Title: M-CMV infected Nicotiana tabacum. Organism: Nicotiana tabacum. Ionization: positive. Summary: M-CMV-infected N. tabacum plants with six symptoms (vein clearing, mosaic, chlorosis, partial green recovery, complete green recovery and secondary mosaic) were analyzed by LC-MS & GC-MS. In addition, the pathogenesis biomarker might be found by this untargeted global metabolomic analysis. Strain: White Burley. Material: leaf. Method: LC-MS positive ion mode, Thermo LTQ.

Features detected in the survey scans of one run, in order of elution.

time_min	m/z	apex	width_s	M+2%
3.62	140.1	2.1e4	2	-
3.62	354.3	1.2e4	4	-
3.62	313.3	1.2e4	2	-
3.62	134.1	5.0e4	5	-
3.62	298.1	1.5e4	6	-
3.62	175.1	1.3e4	15	-
3.62	698.5	9.5e3	3	-
3.63	174.2	4.3e4	2	-
3.63	357.3	2.5e4	2	-
3.63	92.4	1.9e4	2	-
3.63	380.3	1.5e4	2	-
3.63	86.3	1.0e4	3	-
3.63	387.4	8.8e3	3	-
3.64	841.5	4.0e4	3	-
3.64	722.5	3.8e4	2	-
3.64	699.6	3.2e4	3	-
3.64	711.5	1.3e4	2	-
3.64	225.2	2.3e4	3	-
3.64	343.3	1.3e4	3	-
3.64	242.2	1.2e4	6	-
3.65	415.2	2.6e4	2	-
3.65	160.3	2.0e4	6	-
3.65	147.1	1.8e4	60	-
3.65	420.4	1.5e4	2	-
3.65	688.4	1.3e4	3	-
3.66	300.3	1.6e4	3	-
3.66	148.1	1.4e4	60	-
3.66	536.1	1.2e4	8	-
3.67	306.3	4.4e4	3	-
3.67	327.3	3.1e4	2	-
3.67	390.2	1.3e4	9	-
3.67	750.3	2.8e4	2	-
3.67	105.1	2.1e4	6	-
3.67	755.6	1.4e4	2	-
3.67	334.2	1.2e4	3	-
3.68	411.4	4.7e4	2	-
3.68	519.2	4.6e4	2	-
3.68	406.2	2.6e4	2	29
3.68	541.3	1.7e4	3	-
3.68	356.3	1.3e4	2	-
3.68	325.3	1.2e4	3	-
3.68	518.5	1.2e4	3	-
3.68	759.6	1.2e4	3	-
3.68	459.4	9.9e3	6	-
3.68	850.5	9.7e3	4	-
3.68	833.7	9.5e3	2	-
3.69	845.5	5.4e4	2	18
3.69	840.4	2.5e4	3	-
3.69	543.5	1.1e4	4	-
3.69	511.4	9.7e3	4	-
3.69	274.2	9.6e3	19	-
3.69	535.3	8.7e3	7	-
3.70	379.4	3.5e4	2	-
3.70	686.3	2.6e4	4	-
3.70	378.2	2.0e4	3	-
3.70	230.2	1.6e4	3	-
3.70	377.3	1.3e4	2	-
3.70	145.1	2.0e4	10	-
3.71	162.1	1.9e4	4	-
3.71	853.2	1.1e4	3	-
3.72	659.2	3.8e4	2	-
3.72	405.3	1.9e4	3	-
3.72	276.1	1.3e4	6	-
3.72	711.5	8.6e3	3	-
3.73	272.0	2.1e4	9	-
3.73	871.0	1.3e4	3	-
3.73	92.1	1.2e4	13	-
3.73	273.2	2.0e4	4	-
3.73	397.4	9.9e3	3	-
3.73	856.3	9.7e3	8	-
3.74	365.4	1.6e4	2	-
3.74	771.5	1.5e4	3	-
3.74	386.4	1.5e4	5	-
3.74	350.5	9.3e3	2	-
3.75	763.2	3.4e4	2	-
3.75	360.1	2.6e4	2	-
3.75	271.6	2.0e4	4	-
3.75	517.3	1.3e4	3	-
3.75	455.5	1.3e4	2	-
3.75	464.6	8.6e3	6	-
3.75	388.1	4.7e4	2	-
3.75	521.3	3.4e4	3	-
3.75	516.9	2.2e4	3	-
3.75	762.5	2.1e4	3	-
3.75	295.2	1.4e4	8	-
3.75	387.2	1.1e4	6	-
3.75	477.7	1.1e4	5	-
3.75	546.4	1.1e4	2	-
3.75	536.2	1.1e4	12	-
3.75	473.4	1.1e4	6	-
3.75	545.5	9.8e3	2	-
3.75	544.5	9.1e3	3	-
3.76	401.5	2.3e4	3	-
3.76	176.1	2.1e4	4	-
3.76	595.1	1.0e4	2	-
3.76	710.4	1.0e4	3	-
3.76	570.1	9.0e3	13	-
3.76	472.2	9.0e3	2	-
3.77	821.3	3.8e4	2	-
3.77	285.3	3.6e4	2	-
